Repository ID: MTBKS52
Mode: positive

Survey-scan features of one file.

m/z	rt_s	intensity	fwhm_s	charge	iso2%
408.794	1140	1.1e1	5	-	-
781.753	1140	3.0e0	5	-	-
128.042	1140	2.0e0	5	-	-
113.968	1140	4.5e1	2	-	-
142.968	1141	2.7e1	5	-	-
101.047	1141	9.1e0	3	-	-
133.952	1141	4.1e0	3	-	-
154.957	1141	6.1e0	4	-	-
155.980	1141	4.1e0	4	-	-
140.948	1142	2.0e0	5	-	-
421.843	1142	2.0e0	4	-	-
100.934	1143	9.4e0	4	-	-
106.991	1143	5.1e0	3	-	-
131.940	1143	5.1e0	2	-	-
193.927	1143	2.9e1	9	-	-
107.955	1143	2.2e1	4	-	-
102.092	1143	6.1e0	4	-	-
616.689	1144	2.0e0	6	-	-
118.948	1144	6.8e1	9	-	-
143.964	1144	5.0e1	10	-	-
101.038	1144	5.1e0	4	-	-
101.965	1144	4.4e0	8	-	-
159.967	1145	1.8e1	5	-	-
194.928	1145	2.0e0	4	-	-
142.963	1147	3.0e1	5	-	-
129.047	1147	1.1e1	3	-	-
182.984	1147	3.3e1	4	-	-
107.949	1147	2.4e1	4	-	-
135.948	1148	5.7e1	8	-	-
163.943	1148	2.7e1	10	-	-
417.740	1148	2.6e0	3	-	-
129.950	1149	3.4e0	4	-	-
139.021	1149	1.6e1	3	-	-
119.946	1149	4.1e0	2	-	-
139.974	1150	2.2e1	4	-	-
270.878	1150	2.0e0	4	-	-
119.058	1151	7.1e0	3	-	-
105.955	1151	4.1e0	4	-	-
423.781	1151	3.0e0	4	-	-
136.949	1152	3.0e0	4	-	-
233.931	1152	2.0e0	4	-	-
117.938	1152	3.6e1	12	-	-
135.949	1153	6.5e1	10	-	-
297.108	1153	6.9e0	6	-	-
161.022	1153	5.3e0	3	-	-
145.003	1153	3.0e0	6	-	-
113.969	1153	3.3e1	5	-	-
161.966	1154	4.1e0	5	-	-
130.970	1154	6.5e1	7	-	-
159.974	1154	1.6e1	4	-	-
186.964	1155	4.9e1	5	-	-
149.955	1155	2.0e1	5	-	-
234.949	1155	1.5e1	5	-	-
160.999	1156	3.0e0	6	-	-
145.945	1156	3.8e1	4	-	-
184.985	1156	2.4e1	6	-	-
102.097	1156	5.1e0	5	-	-
107.951	1157	2.5e1	9	-	-
338.859	1157	1.4e1	4	-	-
552.674	1157	2.0e0	4	-	-
201.014	1158	7.1e0	4	-	-
299.870	1158	3.0e0	5	-	-
188.967	1158	2.0e0	5	-	-
139.041	1159	1.0e1	5	-	-
105.961	1159	5.1e0	5	-	-
130.966	1159	4.5e1	8	-	-
163.945	1160	2.1e1	9	-	-
334.869	1160	5.7e0	4	-	-
119.933	1160	2.0e0	6	-	-
495.730	1160	2.0e0	5	-	-
118.948	1160	6.3e1	13	-	-
144.979	1160	9.7e0	3	-	-
915.427	1160	2.0e0	4	-	-
145.937	1161	4.6e1	4	-	-
193.929	1161	1.7e1	3	-	-
142.968	1161	2.4e1	5	-	-
114.960	1161	6.3e0	8	-	-
140.968	1162	6.1e0	5	-	-
117.946	1163	2.5e1	3	-	-
111.029	1163	1.8e1	4	-	-
143.967	1163	4.8e1	7	-	-
135.952	1164	5.2e1	4	-	-
139.966	1164	2.1e1	11	-	-
529.676	1164	2.0e0	4	-	-
142.692	1165	3.0e0	4	-	-
126.966	1165	7.9e0	7	-	-
298.060	1165	2.0e0	5	-	-
151.076	1166	3.0e0	4	-	-
341.849	1166	3.0e0	4	-	-
135.946	1167	4.4e1	5	-	-
107.952	1167	2.0e1	4	-	-
102.097	1168	6.8e0	3	-	-
105.943	1168	3.0e0	7	-	-
